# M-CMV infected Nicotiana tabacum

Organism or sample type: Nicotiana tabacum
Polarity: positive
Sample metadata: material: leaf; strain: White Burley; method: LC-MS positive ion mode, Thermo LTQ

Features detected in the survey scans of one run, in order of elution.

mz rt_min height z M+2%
813.1 0.65 1.3e4 - -
416.0 0.65 1.2e4 - -
645.8 0.65 1.2e4 - -
673.7 0.65 1.2e4 - -
942.8 0.65 1.2e4 - -
944.7 0.65 1.1e4 - -
995.6 0.65 1.1e4 - -
697.8 0.65 1.1e4 - -
558.8 0.65 1.1e4 - -
418.0 0.65 1.1e4 - -
725.4 0.65 1.1e4 - -
980.9 0.65 1.1e4 - -
264.3 0.65 4.1e4 - -
156.1 0.65 3.5e4 - -
368.9 0.65 3.4e4 - -
342.3 0.65 2.6e4 - -
830.1 0.65 1.8e4 - -
222.2 0.65 1.7e4 - -
447.2 0.65 1.5e4 - -
877.1 0.65 1.4e4 - -
267.1 0.65 1.3e4 - -
893.2 0.65 1.2e4 - -
619.3 0.65 1.2e4 - -
391.0 0.66 1.9e4 - -
136.1 0.66 1.4e4 - -
130.1 0.66 4.9e4 - -
305.2 0.66 1.3e4 - -
201.3 0.67 5.6e4 - -
89.0 0.67 5.4e4 - -
277.1 0.67 4.2e4 - -
189.2 0.67 2.3e4 - -
276.3 0.67 1.6e4 - -
84.0 0.68 6.0e4 - -
233.3 0.68 1.9e4 - -
306.3 0.68 1.6e4 - -
86.0 0.68 1.4e4 - -
490.2 0.68 1.3e4 1 -
251.1 0.68 1.3e4 - -
290.4 0.68 1.2e4 - -
152.1 0.69 4.9e4 - -
356.3 0.69 4.5e4 - -
338.2 0.69 4.2e4 - -
335.0 0.69 4.0e4 1 -
349.3 0.69 3.0e4 - -
355.2 0.69 2.0e4 - -
141.1 0.69 2.0e4 - -
358.1 0.69 1.7e4 - -
248.2 0.69 1.5e4 - -
331.3 0.69 1.4e4 - -
328.2 0.69 1.1e4 - -
166.1 0.70 5.5e4 - -
350.1 0.70 4.6e4 1 7
85.0 0.70 4.5e4 - -
101.0 0.70 3.8e4 - -
151.1 0.70 3.6e4 - -
97.0 0.70 2.9e4 - -
367.2 0.70 2.8e4 - -
227.2 0.70 1.6e4 - -
296.1 0.70 1.5e4 - -
314.0 0.70 1.3e4 1 -
258.2 0.70 1.2e4 - -
278.3 0.70 3.1e4 - -
220.1 0.70 2.9e4 - -
266.2 0.70 2.6e4 - -
159.1 0.70 2.1e4 - -
261.2 0.70 1.9e4 - -
342.2 0.70 1.8e4 - -
221.2 0.70 1.6e4 - -
183.2 0.70 1.5e4 - -
214.1 0.70 1.1e4 - -
390.4 0.70 1.1e4 - -
167.2 0.71 4.5e4 - -
195.0 0.71 3.9e4 - -
228.1 0.71 2.5e4 - -
249.2 0.71 2.1e4 - -
175.2 0.71 2.1e4 - -
127.1 0.72 4.7e4 - -
100.0 0.72 4.3e4 - -
246.2 0.72 2.5e4 - -
222.2 0.72 2.4e4 - -
256.1 0.72 2.0e4 - -
292.2 0.72 1.4e4 - -
262.2 0.72 1.1e4 - -
146.0 0.72 2.9e4 - -
143.1 0.72 2.4e4 - -
269.2 0.72 1.6e4 - -
282.1 0.72 1.1e4 - -
178.1 0.72 1.1e4 - -
203.1 0.73 3.9e4 - -
161.0 0.73 3.1e4 - -
111.0 0.73 2.2e4 - -
110.1 0.73 1.8e4 - -
125.0 0.73 1.5e4 - -
284.3 0.73 1.3e4 - -
108.0 0.73 1.1e4 - -
373.4 0.74 5.2e4 - -
340.0 0.74 2.3e4 - -
394.0 0.74 1.7e4 - -
532.3 0.75 2.6e4 1 -
234.2 0.75 2.4e4 - -
255.1 0.76 3.3e4 - -
308.1 0.76 2.4e4 - -
235.2 0.76 1.4e4 - -
307.4 0.76 1.4e4 - -
251.2 0.76 1.1e4 - -
99.0 0.77 2.7e4 - -
276.3 0.77 1.1e4 - -
277.3 0.78 1.2e4 - -
369.5 0.78 1.2e4 - -
244.2 0.78 1.5e4 - -
224.9 0.79 5.3e4 - -
144.1 0.79 4.5e4 - -
184.1 0.80 4.4e4 - -
401.1 0.80 1.1e4 - -
224.2 0.81 2.6e4 - -
248.1 0.81 2.1e4 - -
240.1 0.81 1.5e4 - -
474.8 0.81 1.2e4 - -
522.1 0.82 3.3e4 1 -
325.2 0.82 2.5e4 - -
516.9 0.82 1.2e4 - -
396.2 0.82 1.1e4 1 -
738.0 0.83 2.8e4 1 -
365.3 0.83 1.8e4 1 -
269.2 0.83 1.8e4 - -
343.1 0.83 1.2e4 - -
123.1 0.83 1.8e4 - -
676.3 0.83 1.1e4 - -
827.9 0.83 1.1e4 1 -
179.2 0.84 4.2e4 - -
246.3 0.84 2.5e4 - -
264.3 0.85 3.0e4 - -
273.1 0.85 2.7e4 - -
380.0 0.85 2.0e4 1 18
254.4 0.85 1.7e4 - -
306.2 0.85 1.5e4 - -
265.3 0.85 1.4e4 - -
190.1 0.86 3.0e4 - -
247.3 0.86 2.3e4 - -
684.2 0.86 2.1e4 1 -
138.1 0.86 1.8e4 - -
182.1 0.87 3.1e4 - -
177.1 0.87 2.3e4 - -
229.2 0.87 1.7e4 - -
445.1 0.87 1.2e4 - -
256.1 0.87 5.2e4 - -
267.2 0.87 4.7e4 1 -
248.0 0.87 3.6e4 - -
206.2 0.87 2.7e4 - -
293.2 0.87 1.8e4 - -
391.1 0.87 1.8e4 - -
160.2 0.87 1.6e4 - -
245.2 0.88 3.5e4 - -
157.1 0.88 2.8e4 - -
249.1 0.88 2.3e4 - -
203.2 0.88 2.2e4 - -
584.0 0.88 1.6e4 1 16
192.1 0.88 1.6e4 - -
320.1 0.88 1.2e4 - -
258.2 0.88 1.1e4 - -
236.2 0.89 2.8e4 - -
436.9 0.89 2.7e4 - -
340.2 0.89 2.9e4 - -
369.0 0.90 5.0e4 1 -
271.0 0.90 2.4e4 - -
209.1 0.90 2.1e4 - -
359.4 0.90 1.2e4 - -
414.0 0.91 2.4e4 1 -
610.2 0.91 1.3e4 - -
522.1 0.92 4.7e4 1 5
684.2 0.92 1.7e4 1 -
144.1 0.93 3.6e4 - -
88.1 0.93 2.3e4 - -
179.2 0.93 1.8e4 - -
212.1 0.94 2.3e4 - -
395.2 0.94 2.6e4 - -
341.2 0.94 2.6e4 - -
269.0 0.94 1.3e4 - -
487.2 0.95 3.2e4 1 6
235.0 0.96 4.5e4 - -
396.0 0.96 3.4e4 1 14
342.1 0.96 2.3e4 1 23
234.1 0.96 1.9e4 - -
191.0 0.96 1.9e4 - -
220.2 0.97 5.5e4 1 -
233.1 0.97 1.7e4 - -
300.1 0.98 2.2e4 1 -
484.3 0.98 1.9e4 1 -
280.1 0.98 3.3e4 - -
208.1 0.98 2.1e4 - -
174.1 0.99 4.1e4 - -
217.2 0.99 3.5e4 - -
139.0 0.99 3.2e4 - -
86.0 0.99 3.0e4 - -
218.2 0.99 1.4e4 - -
158.1 0.99 1.1e4 - -
346.1 1.01 1.2e4 - -
192.2 1.03 5.3e4 - -
189.2 1.03 2.8e4 - -
194.2 1.03 1.5e4 - -
